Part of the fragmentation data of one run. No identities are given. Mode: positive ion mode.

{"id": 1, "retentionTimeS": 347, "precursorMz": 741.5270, "mz_array": [741.5327, 682.4594, 184.0731, 503.2937, 162.9551, 725.5570, 558.4603, 444.2226, 558.4810, 600.4953, 703.5771, 723.5563, 125.0032, 726.5653, 503.3440], "intensity_array": [100, 29, 15, 2, 2, 2, 1, 1, 1, 1, 1, 1, 1, 1, 1]}

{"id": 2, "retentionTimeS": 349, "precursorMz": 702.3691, "mz_array": [184.0735, 124.9984, 355.1029], "intensity_array": [100, 4, 3]}

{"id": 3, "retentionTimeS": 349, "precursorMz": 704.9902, "mz_array": [184.0741, 185.0769, 125.0006, 686.5684, 86.0988, 702.3448], "intensity_array": [100, 19, 5, 3, 2, 2]}

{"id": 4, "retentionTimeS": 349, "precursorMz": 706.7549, "mz_array": [184.0738, 185.0770, 186.0782, 187.0815, 688.5710, 704.3364, 125.0002], "intensity_array": [100, 45, 37, 5, 5, 3, 3]}

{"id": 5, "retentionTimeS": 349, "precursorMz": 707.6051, "mz_array": [184.0739, 186.0776, 185.0765, 187.0802, 125.0016, 127.0033], "intensity_array": [100, 55, 50, 13, 5, 3]}

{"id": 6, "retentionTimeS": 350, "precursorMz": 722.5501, "mz_array": [722.5492, 520.5124, 502.4929, 693.0099, 280.2648, 462.7950, 720.3122, 682.4464, 652.4373, 184.0706, 264.2705, 502.5372, 682.4681, 185.0827, 86.1004, 656.4428, 631.0191], "intensity_array": [100, 14, 8, 7, 4, 3, 3, 3, 2, 2, 1, 1, 1, 1, 1, 1, 1]}

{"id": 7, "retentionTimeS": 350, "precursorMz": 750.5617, "mz_array": [750.5602, 184.0739, 125.0021], "intensity_array": [100, 34, 2]}

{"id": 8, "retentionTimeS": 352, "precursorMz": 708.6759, "mz_array": [184.0738, 185.0769, 186.0771, 125.0020, 706.3120], "intensity_array": [100, 31, 17, 4, 3]}

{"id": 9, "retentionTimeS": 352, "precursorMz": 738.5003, "mz_array": [597.4897, 738.5097, 184.0729, 311.2519, 736.1896, 339.3145, 311.2709, 595.5757, 184.0880, 330.2836], "intensity_array": [100, 74, 28, 24, 12, 8, 8, 5, 5, 4]}

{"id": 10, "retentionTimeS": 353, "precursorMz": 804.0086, "mz_array": [184.0736, 782.5699, 745.5598, 125.0008, 783.5793, 502.3308, 746.4884, 745.4589, 784.5718, 184.8515, 185.0761, 166.0694, 621.5055, 744.5346, 743.4902], "intensity_array": [100, 57, 42, 17, 11, 9, 5, 4, 3, 3, 2, 2, 2, 2, 2]}

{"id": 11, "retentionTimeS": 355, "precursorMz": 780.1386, "mz_array": [184.0734, 583.4601, 561.4810, 720.4673, 125.0010], "intensity_array": [100, 78, 28, 16, 3]}

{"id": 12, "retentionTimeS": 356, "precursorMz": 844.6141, "mz_array": [844.6123, 184.0736, 785.4479, 264.2665, 502.5041, 622.4741, 661.4551, 806.5689, 786.5789, 502.3267, 520.5206, 786.6060, 520.4967, 490.5002, 185.0750, 166.0667, 750.5406, 806.5938, 542.3160, 408.2141, 841.9224, 804.0278, 352.1595, 747.4503, 723.2491, 146.9805, 461.1975], "intensity_array": [100, 38, 19, 11, 9, 7, 6, 6, 5, 4, 4, 4, 3, 2, 2, 2, 2, 2, 2, 1, 1, 1, 1, 1, 1, 1, 1]}

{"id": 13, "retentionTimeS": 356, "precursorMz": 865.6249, "mz_array": [807.5728, 865.6221, 184.0727, 806.5596, 605.5406, 805.5461, 847.6196, 805.0107, 502.3261, 605.5659], "intensity_array": [100, 20, 16, 10, 8, 4, 3, 3, 2, 2]}

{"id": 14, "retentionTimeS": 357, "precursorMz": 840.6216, "mz_array": [782.5696, 184.0730], "intensity_array": [100, 19]}

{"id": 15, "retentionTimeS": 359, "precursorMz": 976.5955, "mz_array": [782.5698, 976.6010, 184.0734], "intensity_array": [100, 19, 13]}

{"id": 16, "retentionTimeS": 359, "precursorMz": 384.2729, "mz_array": [384.2731, 162.9468, 375.2663, 262.2522, 222.0217, 136.9369, 118.9219, 375.2882, 184.0714, 86.1004, 180.9584, 180.9718, 253.1553, 144.9377, 79.0541], "intensity_array": [100, 31, 19, 12, 6, 4, 4, 4, 4, 3, 1, 1, 1, 1, 1]}

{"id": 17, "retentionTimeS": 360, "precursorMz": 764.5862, "mz_array": [623.5021, 184.0727, 337.2741, 706.5469, 762.1015, 579.5646], "intensity_array": [100, 34, 10, 7, 4, 2]}

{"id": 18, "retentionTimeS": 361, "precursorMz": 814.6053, "mz_array": [756.5574, 184.0725, 673.5148, 779.5443, 745.4724, 184.0960, 502.3046, 779.5762, 754.5297, 421.2513, 745.5026, 86.1007, 621.4688, 499.3105, 198.0869, 139.0157, 673.5351, 227.1903], "intensity_array": [100, 77, 18, 16, 9, 8, 6, 6, 6, 6, 6, 6, 5, 5, 4, 3, 3, 2]}

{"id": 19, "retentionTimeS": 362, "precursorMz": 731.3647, "mz_array": [184.0740, 185.0767, 186.0756, 713.5902, 125.0006, 729.3427, 729.5988], "intensity_array": [100, 24, 6, 6, 6, 4, 3]}

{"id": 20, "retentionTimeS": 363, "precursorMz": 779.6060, "mz_array": [779.5983, 184.0760, 720.4641, 550.3224, 596.4733, 125.0043, 185.0781, 732.5681], "intensity_array": [100, 49, 7, 6, 5, 2, 2, 2]}

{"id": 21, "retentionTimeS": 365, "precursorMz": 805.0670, "mz_array": [184.0742, 621.4878, 745.4810, 599.5073, 496.3352, 782.5647, 124.9986], "intensity_array": [100, 10, 9, 4, 4, 4, 3]}

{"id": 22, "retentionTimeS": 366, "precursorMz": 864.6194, "mz_array": [806.5690, 184.0735, 864.6219, 540.5340, 522.5270], "intensity_array": [100, 18, 12, 4, 2]}

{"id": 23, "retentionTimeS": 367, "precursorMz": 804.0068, "mz_array": [184.0740, 783.5627, 782.5824, 86.0995, 185.0797, 784.5782, 87.1008, 783.5850], "intensity_array": [100, 29, 14, 13, 13, 8, 3, 3]}

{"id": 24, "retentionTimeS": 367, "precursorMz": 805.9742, "mz_array": [184.0733, 622.4858, 787.6177, 803.0919, 185.0808, 124.9998], "intensity_array": [100, 6, 5, 2, 2, 2]}

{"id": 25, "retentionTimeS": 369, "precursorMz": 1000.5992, "mz_array": [806.5721, 1000.5912, 184.0746], "intensity_array": [100, 21, 14]}

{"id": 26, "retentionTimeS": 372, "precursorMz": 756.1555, "mz_array": [184.0728, 124.9996], "intensity_array": [100, 13]}

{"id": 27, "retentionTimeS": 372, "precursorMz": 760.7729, "mz_array": [184.0744, 185.0766, 186.0785, 758.1663, 125.0011, 86.0989], "intensity_array": [100, 53, 28, 12, 7, 3]}

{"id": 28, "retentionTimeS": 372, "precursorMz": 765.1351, "mz_array": [184.0737, 185.0757, 623.5045, 760.5743, 186.0784, 125.0007, 498.3466, 184.9699, 503.3437, 497.3442, 167.0625, 479.3275, 760.5442, 127.0029, 166.0638, 126.0057, 624.5196, 577.4908], "intensity_array": [100, 66, 59, 40, 35, 18, 8, 6, 6, 6, 5, 4, 4, 3, 3, 3, 2, 2]}

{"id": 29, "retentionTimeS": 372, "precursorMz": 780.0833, "mz_array": [759.5688, 184.0729, 758.5635, 760.5898, 185.0812, 86.0988, 759.6067], "intensity_array": [100, 61, 48, 21, 21, 9, 7]}

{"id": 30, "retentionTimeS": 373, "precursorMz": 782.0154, "mz_array": [184.0744, 598.4864, 722.4791, 597.4984, 125.0014, 576.5217, 146.9809], "intensity_array": [100, 7, 7, 4, 4, 3, 2]}

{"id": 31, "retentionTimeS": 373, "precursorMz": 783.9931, "mz_array": [184.0742, 185.0770, 125.0009, 781.0916, 86.0990], "intensity_array": [100, 15, 5, 3, 2]}

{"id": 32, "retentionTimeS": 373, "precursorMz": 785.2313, "mz_array": [184.0737, 185.0771, 186.0778, 125.0011, 502.3306, 783.5722, 86.0971, 782.1398], "intensity_array": [100, 24, 10, 7, 6, 3, 3, 3]}

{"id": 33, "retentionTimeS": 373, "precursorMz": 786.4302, "mz_array": [184.0737, 185.0769, 186.0792, 187.0794, 166.0581, 125.0025, 127.0057], "intensity_array": [100, 51, 27, 8, 5, 4, 3]}

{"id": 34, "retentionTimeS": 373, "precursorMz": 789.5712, "mz_array": [478.3347, 526.3351, 599.4954, 184.0756, 661.4271, 478.2519, 772.5280, 661.4036, 343.1872, 575.5078], "intensity_array": [100, 52, 32, 31, 22, 19, 16, 15, 11, 7]}

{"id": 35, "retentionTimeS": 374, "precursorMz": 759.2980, "mz_array": [184.0739, 125.0006, 86.0983, 756.1633], "intensity_array": [100, 6, 3, 2]}

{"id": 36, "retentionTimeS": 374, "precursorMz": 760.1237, "mz_array": [184.0739, 185.0765, 125.0007, 757.1628, 86.0986], "intensity_array": [100, 18, 5, 3, 3]}

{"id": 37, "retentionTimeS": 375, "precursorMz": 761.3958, "mz_array": [184.0738, 185.0765, 186.0776, 125.0003, 759.1740, 86.0994], "intensity_array": [100, 38, 18, 5, 3, 2]}

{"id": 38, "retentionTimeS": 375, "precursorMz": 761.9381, "mz_array": [184.0740, 185.0767, 186.0781, 759.1635, 124.9997, 187.0802, 86.0989], "intensity_array": [100, 42, 31, 6, 5, 4, 2]}

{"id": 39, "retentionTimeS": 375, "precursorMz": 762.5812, "mz_array": [762.5824, 184.0738, 185.0767, 186.0779, 187.0807, 760.1652, 124.9996], "intensity_array": [100, 17, 8, 7, 2, 1, 1]}

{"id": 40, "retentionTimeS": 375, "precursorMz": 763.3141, "mz_array": [184.0737, 185.0759, 186.0763, 125.0011, 186.0899, 187.0805, 623.5082, 127.0031, 87.1065, 86.1006], "intensity_array": [100, 66, 48, 30, 17, 12, 11, 10, 4, 3]}

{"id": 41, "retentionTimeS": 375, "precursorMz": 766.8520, "mz_array": [625.5111, 184.0727, 624.5065, 623.5049], "intensity_array": [100, 16, 11, 8]}

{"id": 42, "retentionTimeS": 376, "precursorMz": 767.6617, "mz_array": [626.5142, 758.5703, 759.5745, 184.0731, 624.5047, 625.5097, 185.0753], "intensity_array": [100, 75, 71, 47, 24, 20, 6]}

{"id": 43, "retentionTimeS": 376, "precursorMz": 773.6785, "mz_array": [184.0719, 385.2788, 198.0871, 632.5066, 386.2825, 389.2629, 388.2614, 185.0795, 391.2776, 184.0839, 383.2760, 199.0960, 390.2821, 764.5760], "intensity_array": [100, 86, 79, 63, 56, 41, 41, 24, 20, 17, 15, 11, 10, 7]}

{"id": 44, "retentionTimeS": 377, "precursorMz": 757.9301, "mz_array": [184.0740, 756.1624, 185.0744, 125.0000, 756.2100, 496.3347], "intensity_array": [100, 4, 3, 3, 2, 2]}

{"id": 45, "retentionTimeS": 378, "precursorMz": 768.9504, "mz_array": [579.5341, 184.0720, 623.5016, 766.1507, 759.5718, 124.9984, 253.2559, 751.5399, 185.0771, 751.5657, 761.5947], "intensity_array": [100, 67, 5, 5, 5, 3, 3, 2, 2, 2, 2]}

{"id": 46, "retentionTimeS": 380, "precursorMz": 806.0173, "mz_array": [184.0733, 784.5911, 785.5809, 747.5698, 622.4761, 746.4770, 502.3333, 786.5845, 747.4832, 747.5052, 786.6133, 785.6125, 623.4907, 806.0129, 624.4843, 602.5224, 146.9810, 124.9995, 621.4803, 503.3376, 185.0790, 503.3234], "intensity_array": [100, 36, 36, 26, 20, 12, 9, 8, 7, 6, 6, 6, 6, 5, 4, 4, 4, 4, 3, 3, 3, 2]}

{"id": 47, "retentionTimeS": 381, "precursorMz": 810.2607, "mz_array": [184.0741, 185.0769, 125.0013, 807.0206], "intensity_array": [100, 16, 5, 2]}

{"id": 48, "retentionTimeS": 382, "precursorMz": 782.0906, "mz_array": [184.0733, 780.0980, 779.0662, 502.3101, 780.5650, 759.5568, 597.5036, 579.5383, 722.4702, 125.0003, 782.0889], "intensity_array": [100, 4, 4, 3, 3, 3, 3, 3, 2, 2, 2]}

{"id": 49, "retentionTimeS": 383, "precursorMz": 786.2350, "mz_array": [184.0735, 185.0763, 125.0001, 783.0962, 86.0983], "intensity_array": [100, 17, 6, 4, 3]}

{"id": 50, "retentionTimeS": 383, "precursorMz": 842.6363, "mz_array": [784.5841, 842.6292, 184.0729, 783.4952], "intensity_array": [100, 31, 19, 2]}

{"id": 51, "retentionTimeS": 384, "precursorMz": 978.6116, "mz_array": [784.5851, 978.6140, 184.0725], "intensity_array": [100, 16, 12]}

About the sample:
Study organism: Homo sapiens/Rattus norvegicus
Method: QTOF positive mode
Data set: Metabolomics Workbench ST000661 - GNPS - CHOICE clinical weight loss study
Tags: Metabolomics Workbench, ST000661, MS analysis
